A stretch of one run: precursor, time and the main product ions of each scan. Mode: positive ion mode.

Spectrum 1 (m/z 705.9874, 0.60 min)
≤ 20 %: 84.0775,452.0300,516.9124,522.9239,529.7867,568.7191,603.0422,616.9255,643.9232,645.0052,665.6635,666.7079,692.4714
> 20 %: 644.0042

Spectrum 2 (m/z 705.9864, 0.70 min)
≤ 20 %: 184.9699,250.9353,290.9293,324.8204,329.0546,339.2173,422.9156,442.9135,497.3341,645.0179,645.2856,646.0107,705.9879
> 20 %: 644.0098

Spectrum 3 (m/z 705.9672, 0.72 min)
≤ 20 %: 86.0729,138.0627,268.9815,287.9425,380.8719,425.7807,429.0729,569.9648,643.8988,645.0320,648.9325,690.5849,705.9656
> 20 %: 644.0101

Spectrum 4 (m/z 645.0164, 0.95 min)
> 20 %: 131.9567,205.9579,265.0157,352.8990,352.9358,373.2425,376.9086,386.8045,412.7948,414.8304,526.7685,551.8118,618.9719,641.4999

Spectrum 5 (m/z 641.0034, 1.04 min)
> 20 %: 168.9710,206.9307,317.7197,360.8904,448.9757,465.0478,499.9924,521.1123,562.9917,582.8639,594.6867,596.6594,602.0197,641.0043

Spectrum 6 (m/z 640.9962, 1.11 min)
> 20 %: 98.9963,225.0418,301.2124,329.0791,355.9430,410.1714,418.8665,438.9746,534.7386,562.0082,563.9480,580.7750,591.9442,637.4404

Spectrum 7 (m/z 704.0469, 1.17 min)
≤ 20 %: 86.0945,124.0361,261.1064,289.9056,351.9620,376.9851,426.9200,537.9816,562.8713,611.8696,645.0123,645.0898,658.5433
> 20 %: 644.0186

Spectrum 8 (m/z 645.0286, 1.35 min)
≤ 20 %: 244.9257,330.3666,393.9660,455.9717,469.1863,541.7848,555.1068,606.8514,623.0222
> 20 %: 303.9364,468.8497,533.9291,602.0280,645.0227

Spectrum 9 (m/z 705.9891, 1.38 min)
≤ 20 %: 84.9099,248.8392,416.8860,482.7990,521.0912,539.1862,555.0645,569.2899,582.0252,602.0208,645.0230,676.3115,690.0449
> 20 %: 644.0106

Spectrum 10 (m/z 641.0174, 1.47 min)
> 20 %: 274.0556,278.9301,278.9788,351.0121,406.8063,513.8222,537.2589,572.7591,589.3632,593.1298,598.7843,602.0024,619.7075,641.0092

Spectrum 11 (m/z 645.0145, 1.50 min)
> 20 %: 273.0013,307.9829,309.9617,339.1920,348.8846,377.4330,455.2009,465.7725,472.8183,482.9135,509.1348,518.7496,523.8701,568.2476

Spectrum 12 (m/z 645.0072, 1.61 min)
> 20 %: 186.9166,216.9335,279.8506,303.1490,313.9662,372.8599,392.8957,501.2055,514.6901,543.6675,590.4238,622.0460,635.7016,645.0148

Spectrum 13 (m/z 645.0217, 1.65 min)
> 20 %: 249.0065,339.2424,407.8462,422.8112,448.8922,505.0260,526.9290,551.0946,572.7760,579.9282,609.4361,639.9666,642.5209,645.0150

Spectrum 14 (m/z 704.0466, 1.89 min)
≤ 20 %: 158.9691,160.8581,290.9220,355.2256,362.9617,390.7684,539.9372,540.0113,540.9543,565.6811,620.6839,645.0148,674.8579
> 20 %: 644.0106

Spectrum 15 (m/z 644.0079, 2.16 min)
≤ 20 %: 241.9440,252.9777,337.0165,362.7349,505.1007,517.1937,540.0206,565.1772,572.8353,576.7298,578.9124,602.0331,641.0039
> 20 %: 644.0093

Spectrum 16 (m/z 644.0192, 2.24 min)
> 20 %: 264.0847,287.1409,308.9804,320.9137,354.9593,372.9799,483.4241,498.9942,515.8029,535.0873,602.0394,622.0221,640.9969,641.4967

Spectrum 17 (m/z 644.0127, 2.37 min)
≤ 20 %: 194.9302,265.0946,290.0175,296.9534,329.9728,388.0111,463.1826,463.7973,473.5714,500.3362,507.5273,641.5146
> 20 %: 641.0017,644.0150

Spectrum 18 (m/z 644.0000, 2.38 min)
> 20 %: 165.9764,247.9305,321.9338,370.9234,442.9170,501.9851,573.8241,573.8647,574.8646,599.9059,602.0183,622.0364,640.9884,641.4897

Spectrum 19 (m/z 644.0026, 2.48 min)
≤ 20 %: 83.0202,116.9230,326.8282,427.9800,428.9179,452.8718,478.8946,520.9634,569.4448,602.0208,614.8383,637.9578,641.0131
> 20 %: 644.0120

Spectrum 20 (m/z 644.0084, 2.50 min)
≤ 20 %: 260.8481,260.8857,261.9561,301.2153,302.8365,354.0230,387.1682,406.9904,506.9874,521.9354,602.0320,626.9954,641.0076
> 20 %: 644.0114

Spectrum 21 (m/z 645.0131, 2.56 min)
> 20 %: 95.0490,284.8646,294.9481,311.0015,330.8993,392.4343,483.1701,565.9113,579.1222,583.0651,594.7454,602.0386,611.9666,645.0219

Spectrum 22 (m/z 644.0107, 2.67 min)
≤ 20 %: 83.0224,168.9382,338.9105,387.9107,406.9068,447.2110,510.7665,534.8287,538.0070,553.8636,602.0193,641.2253,641.5131
> 20 %: 644.0089

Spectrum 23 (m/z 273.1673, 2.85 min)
≤ 20 %: 79.0197,95.0859,149.0898,212.0239,224.9964,230.9708,248.9649,250.1509,250.9368,270.7602,271.1542
> 20 %: 273.1696

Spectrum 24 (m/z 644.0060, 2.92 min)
≤ 20 %: 195.0190,331.2238,335.0741,339.1187,341.2193,397.4643,414.8132,483.4264,515.5477,547.0436,550.7543,602.0201,641.0059
> 20 %: 644.0097

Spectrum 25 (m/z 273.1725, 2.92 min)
> 20 %: 131.0486,139.0768,156.8932,181.9745,182.9585,196.9374,250.9499,257.0537

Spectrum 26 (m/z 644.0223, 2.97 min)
> 20 %: 227.0433,241.0788,276.6962,311.0139,370.1398,467.1220,487.4416,523.0876,564.8029,601.2598,603.0507,605.1138,641.0062,641.4971

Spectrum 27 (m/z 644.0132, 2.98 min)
≤ 20 %: 100.9988,140.0868,177.0404,254.9214,297.9868,322.8477,323.0022,399.1920,404.7314,435.1544,472.7813,586.2776,642.0198
> 20 %: 644.0150

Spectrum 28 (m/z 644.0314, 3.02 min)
> 20 %: 107.0890,115.0284,180.2159,252.8672,336.9406,478.7279,503.3680,520.9470,558.8486,576.3859,585.3275,602.0318,602.2582,640.9993

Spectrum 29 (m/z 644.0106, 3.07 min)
≤ 20 %: 132.8945,173.9892,226.8441,268.9785,339.9950,393.9655,492.1337,522.0051,522.9990,551.0069,613.8448,624.8193,641.0053
> 20 %: 644.0057

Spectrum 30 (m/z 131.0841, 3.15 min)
≤ 20 %: 78.9962,86.0956,91.0613,116.0636
> 20 %: 131.0842

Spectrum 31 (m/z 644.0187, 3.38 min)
> 20 %: 187.1559,210.8506,249.0569,309.0424,392.8405,444.8600,450.7987,450.8401,488.9568,520.0031,550.8453,563.0964,590.9217,640.9995

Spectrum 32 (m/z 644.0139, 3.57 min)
> 20 %: 178.8891,323.0320,327.0249,380.9464,451.0378,498.1043,540.5743,548.9803,558.2614,561.3042,574.2917,602.0073,620.9590,624.0839

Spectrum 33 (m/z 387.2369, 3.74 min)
> 20 %: 90.9740,136.9732,176.1391,185.0057,294.9413,308.8127,309.0664,322.9758,326.1307,342.0923,379.0109,383.0966,385.0338,387.2342

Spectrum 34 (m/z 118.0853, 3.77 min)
≤ 20 %: 115.0519
> 20 %: 118.0860

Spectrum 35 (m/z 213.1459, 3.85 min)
≤ 20 %: 125.9819,133.0867,135.0786,170.9552,195.1190
> 20 %: 213.1449

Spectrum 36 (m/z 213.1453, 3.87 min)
≤ 20 %: 137.0841,143.9945,162.0044,188.9263,195.0985,195.1216
> 20 %: 213.1463

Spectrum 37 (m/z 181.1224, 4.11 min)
≤ 20 %: 95.0846,98.9848,107.0837,117.0709,121.0139,124.0514,135.1162,163.1133
> 20 %: 181.1236

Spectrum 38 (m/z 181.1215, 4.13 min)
≤ 20 %: 81.0684,125.0586,135.1143,157.0416,157.9923,159.0114,163.1093,164.1325,179.0625
> 20 %: 181.1234

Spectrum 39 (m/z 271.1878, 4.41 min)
≤ 20 %: 106.0357,223.1662,229.0788,255.1629,257.8965
> 20 %: 271.1888

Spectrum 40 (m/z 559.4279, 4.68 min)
≤ 20 %: 141.0194,341.0854,346.1918,487.2182,543.4139,544.1663,556.3346
> 20 %: 117.0902,138.0037,175.1354,233.1758,541.3913,542.4047,559.4341

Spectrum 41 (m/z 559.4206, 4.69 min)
≤ 20 %: 87.0406,310.0505,345.9521,392.0341
> 20 %: 117.0900,152.9330,175.1284,175.1540,198.9819,495.0387,518.9986,541.3365,541.3874,559.4208

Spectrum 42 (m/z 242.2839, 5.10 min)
> 20 %: 76.0567,85.1021,129.0703,163.1199,185.1485,206.8310,218.1407,239.9423

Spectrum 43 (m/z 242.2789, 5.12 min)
> 20 %: 85.1000,95.0483,113.1349,139.1141,170.9686,214.9879,223.1303,225.1129

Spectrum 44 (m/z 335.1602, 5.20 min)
≤ 20 %: 112.9906,117.0692,176.9375,186.9282,250.9525,271.9676,279.1296,302.2114,311.6805
> 20 %: 335.1629

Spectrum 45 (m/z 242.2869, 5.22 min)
≤ 20 %: 157.1688,206.0056
> 20 %: 242.2832

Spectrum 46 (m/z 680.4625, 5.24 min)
≤ 20 %: 149.0651,319.2056,336.8499,403.0272,409.0310,444.8965,460.7984,467.0988,475.1398,518.0471,556.8417,640.9735
> 20 %: 313.2374,680.4703

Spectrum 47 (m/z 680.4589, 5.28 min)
≤ 20 %: 122.9916,282.9863,306.8179,360.9953,393.3108,470.9582,509.5169,574.4098,574.9568,621.0256,636.9650,676.0107,678.3768
> 20 %: 680.4666

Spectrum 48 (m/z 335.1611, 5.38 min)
≤ 20 %: 113.1313,129.0801,149.1305,191.0131,274.9518,279.2271,292.3281,297.2532,310.8510,329.1557,333.1164,333.1857
> 20 %: 335.1628

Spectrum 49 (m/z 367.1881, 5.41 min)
≤ 20 %: 89.0604,149.0028,159.1093,205.1015,256.9457,268.1754,275.1343,299.1261,322.1880,340.3746,345.2086,355.0462,365.1678
> 20 %: 367.1891

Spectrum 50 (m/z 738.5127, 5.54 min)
≤ 20 %: 185.1670,200.0534,201.0083,221.0841,303.3669,309.0223,311.1729,398.8528,454.1430,461.1989,472.0166,713.8853,730.0309
> 20 %: 738.5063

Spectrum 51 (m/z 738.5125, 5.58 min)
≤ 20 %: 118.0864,288.9273,353.1648,363.2463,380.8422,454.2005,465.4038,501.0892,579.9983,642.3896,658.6562,708.0451,735.5206
> 20 %: 738.5057

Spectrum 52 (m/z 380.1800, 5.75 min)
> 20 %: 228.0916,288.9272,305.1970,334.9935,349.0020

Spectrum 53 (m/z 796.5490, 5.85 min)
≤ 20 %: 95.0866,209.1061,256.2584,287.2001,347.6970,377.8016,425.2360,430.7850,465.0615,600.9896,692.9755,733.2042,793.0775
> 20 %: 796.5513

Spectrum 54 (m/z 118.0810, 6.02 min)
≤ 20 %: 117.0682
> 20 %: 118.0866

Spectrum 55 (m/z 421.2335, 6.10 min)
≤ 20 %: 127.1463,172.9413,180.9855,210.8928,216.9860,226.9531,250.1762,358.9909,380.1695,397.1786,398.8452
> 20 %: 221.0575,321.1433,421.2365

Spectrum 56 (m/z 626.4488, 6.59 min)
≤ 20 %: 204.9720,212.9156,227.9254,245.9372,246.9202,247.9282,331.9585,393.9758,479.0002,540.0027,541.0081,622.0313
> 20 %: 623.0350,624.0394

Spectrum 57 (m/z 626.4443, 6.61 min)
≤ 20 %: 212.9210,243.9393,269.9348,288.9307,289.9440,366.3091,393.9679,478.9958,541.0091,558.0228,559.0194,622.0297
> 20 %: 623.0317,624.0352

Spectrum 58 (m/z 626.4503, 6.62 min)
≤ 20 %: 206.9683,212.9155,245.9327,267.9410,286.9566,287.9481,289.9432,393.9717,394.9734,476.9993,478.9908,541.0117
> 20 %: 623.0329,624.0363

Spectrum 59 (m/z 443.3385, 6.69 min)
≤ 20 %: 98.9168,123.0444,195.9236,354.3188,402.1791,422.1320
> 20 %: 443.3369

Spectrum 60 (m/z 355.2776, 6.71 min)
> 20 %: 79.0219,124.1116,132.9857,141.0743,161.0921,216.0609,219.2345,225.0336,238.0479,273.1111,314.2909,331.3028,353.1873,353.2314

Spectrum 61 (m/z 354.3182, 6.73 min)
> 20 %: 75.0265,107.0505,121.0662,229.1072,262.2091,275.0695,295.2773,299.1751,313.2861,331.2980,332.3110,335.1681,337.2418,352.2705

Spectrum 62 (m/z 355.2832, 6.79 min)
≤ 20 %: 75.0266,114.0747,121.0675,147.0809,165.0957,170.0695,209.2271,295.2791,297.1705,313.2888,330.2892,349.2988
> 20 %: 331.3020,355.2780

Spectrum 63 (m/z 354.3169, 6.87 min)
> 20 %: 80.9399,101.0397,121.0628,131.0909,135.0852,173.1303,265.8228,273.2430,295.2814,308.2915,313.1970,331.3001,332.3175,354.3128

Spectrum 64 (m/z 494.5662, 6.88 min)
≤ 20 %: 80.9470,181.9466,251.0561,278.0522,307.1041,363.1756,381.1566,429.2721,437.2216,471.1906,474.2822,476.3023,491.2762
> 20 %: 494.5649

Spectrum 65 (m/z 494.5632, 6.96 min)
≤ 20 %: 98.9828,242.9116,271.1177,363.9206,435.2360,445.9037,456.0516,457.3299,474.3720,492.5660
> 20 %: 494.5639

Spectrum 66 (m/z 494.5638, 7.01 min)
≤ 20 %: 197.0858,269.0351,270.3235,314.2726,337.8995,352.2250,389.2643,435.2355,446.9896,451.3512,452.8416,460.9340,492.2943
> 20 %: 494.5659

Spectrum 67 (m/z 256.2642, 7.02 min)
≤ 20 %: 83.0754,88.0752,89.0768,102.0914,155.9720,172.1706,187.1934,238.0240,239.1451,243.8899,254.1944
> 20 %: 256.2650

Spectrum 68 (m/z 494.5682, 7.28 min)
≤ 20 %: 87.0423,173.0788,221.1379,247.0486,264.2636,270.9608,284.8145,296.2878,451.3143,453.3239,457.3485,478.3864,492.5513
> 20 %: 494.5672

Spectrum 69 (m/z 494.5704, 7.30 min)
≤ 20 %: 87.0467,98.9826,115.9580,157.1189,168.8698,205.1048,210.0656,215.1575,315.9358,353.2697,472.8942,474.4339,477.8476
> 20 %: 494.5677

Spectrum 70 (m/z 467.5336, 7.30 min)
≤ 20 %: 86.1071,89.0502,121.1056,138.9068,240.9082,242.2808,267.1547,268.8798,289.1806,422.3636,465.2470
> 20 %: 239.1490,421.3514,467.5391

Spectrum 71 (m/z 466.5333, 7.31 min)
≤ 20 %: 80.9501,85.1021,86.0955,145.1038,153.1158,195.1201,280.8447,283.1190,302.8082,310.8582,323.2673,421.3489,422.3412
> 20 %: 466.5339

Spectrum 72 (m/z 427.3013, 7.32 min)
≤ 20 %: 86.0981,113.0984,149.1307,252.1854,284.8076,305.8542,311.2842,412.1756,425.3594
> 20 %: 427.3003

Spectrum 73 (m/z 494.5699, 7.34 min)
≤ 20 %: 160.9129,184.0667,231.0793,270.3140,285.8783,292.0493,358.4366,373.1973,392.7256,397.1291,408.7549,435.2256
> 20 %: 494.5659

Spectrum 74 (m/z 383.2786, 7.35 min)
≤ 20 %: 247.2476,343.7975,366.3439,375.7963,381.1894,381.2197
> 20 %: 381.3314,383.2754

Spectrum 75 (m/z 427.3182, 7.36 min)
> 20 %: 148.1377,151.0732,245.2125,252.8010,310.6834,311.0449,347.2166,398.3244,411.2444,425.2897

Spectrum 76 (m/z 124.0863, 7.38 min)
≤ 20 %: 123.0856
> 20 %: 124.0386,124.0858

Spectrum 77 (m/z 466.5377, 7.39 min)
≤ 20 %: 98.9807,133.0885,177.1068,207.1120,214.8930,219.9729,233.0713,239.1473,277.1456,353.1522,388.3160,421.3645,422.3516
> 20 %: 466.5329

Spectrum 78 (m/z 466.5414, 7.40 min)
≤ 20 %: 98.9836,128.0611,135.1216,183.2034,195.1671,301.0552,356.0595,383.0586,421.2975,421.3547,422.3569,426.2429
> 20 %: 239.1466,466.5349

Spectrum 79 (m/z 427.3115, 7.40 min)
> 20 %: 139.1066,142.9391,257.1787,302.8365,310.1972,399.8796,424.9940,425.2051,425.2915,425.4909

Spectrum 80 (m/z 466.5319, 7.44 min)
≤ 20 %: 99.1159,145.0957,152.0482,239.1366,242.2848,242.8432,249.1281,267.1492,298.1615,381.7230,384.3238,396.1500,448.3465
> 20 %: 466.5335

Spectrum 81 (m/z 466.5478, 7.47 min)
> 20 %: 89.0583,95.0476,98.9860,126.0230,139.9608,163.1130,177.1129,215.1762,259.0441,272.2453,297.9909,317.1171,386.7087,428.3604

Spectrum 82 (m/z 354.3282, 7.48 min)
≤ 20 %: 90.9796,91.0367,97.0458,121.0631,131.0864,135.0815,139.1486,221.1525,310.3137,332.3094,333.2968
> 20 %: 141.1089,313.2901,331.3033

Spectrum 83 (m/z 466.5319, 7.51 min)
≤ 20 %: 187.0125,223.0625,226.0942,239.1543,249.1496,265.1595,307.1553,383.0478,419.1668,419.9734,441.8441,449.3520,461.3905
> 20 %: 466.5345

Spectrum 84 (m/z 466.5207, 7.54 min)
> 20 %: 87.0476,89.0572,133.0978,238.9999,271.1559,287.0523,313.2834,320.9738,421.3778,421.8474,442.0578,451.2652,463.2240,464.2986

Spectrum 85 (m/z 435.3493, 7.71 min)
≤ 20 %: 98.9599,133.0974,193.0490,197.0155,257.1901,267.1756,414.3476
> 20 %: 98.9831

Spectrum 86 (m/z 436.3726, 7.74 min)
≤ 20 %: 116.9966,118.0790,123.1154,166.0439,186.2198,229.0015,265.1578,322.9092
> 20 %: 98.9827

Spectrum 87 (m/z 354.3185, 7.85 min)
≤ 20 %: 75.0250,77.0055,89.0416,115.0572,121.0297,127.0895,136.0843,163.1462,313.2910,334.2997
> 20 %: 117.0733,331.3011,332.3064,354.3176

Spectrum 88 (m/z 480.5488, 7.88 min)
≤ 20 %: 117.0924,203.0534,227.1940,323.3616,350.8029,374.1083,460.2157,463.4973,478.5257
> 20 %: 480.5459

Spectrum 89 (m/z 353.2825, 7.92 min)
≤ 20 %: 93.0379,135.0870,256.9716,295.2681,305.2333,331.2453,331.7756,332.3035,350.3232,351.2320
> 20 %: 77.0049,313.2919,331.3039,349.3111

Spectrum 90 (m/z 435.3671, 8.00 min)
≤ 20 %: 116.9976,172.9949,197.0119,200.9907,228.9927,249.0780,267.1761,294.9836,419.3610,420.3562,433.2932,435.3644
> 20 %: 98.9850

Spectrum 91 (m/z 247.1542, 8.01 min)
≤ 20 %: 124.0477,125.0914,148.0846,165.1119,166.1226
> 20 %: 124.0866

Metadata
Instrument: maXis
Study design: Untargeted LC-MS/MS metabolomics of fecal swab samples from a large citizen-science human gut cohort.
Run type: blank
Title: AmericanGut3K dataset
Repository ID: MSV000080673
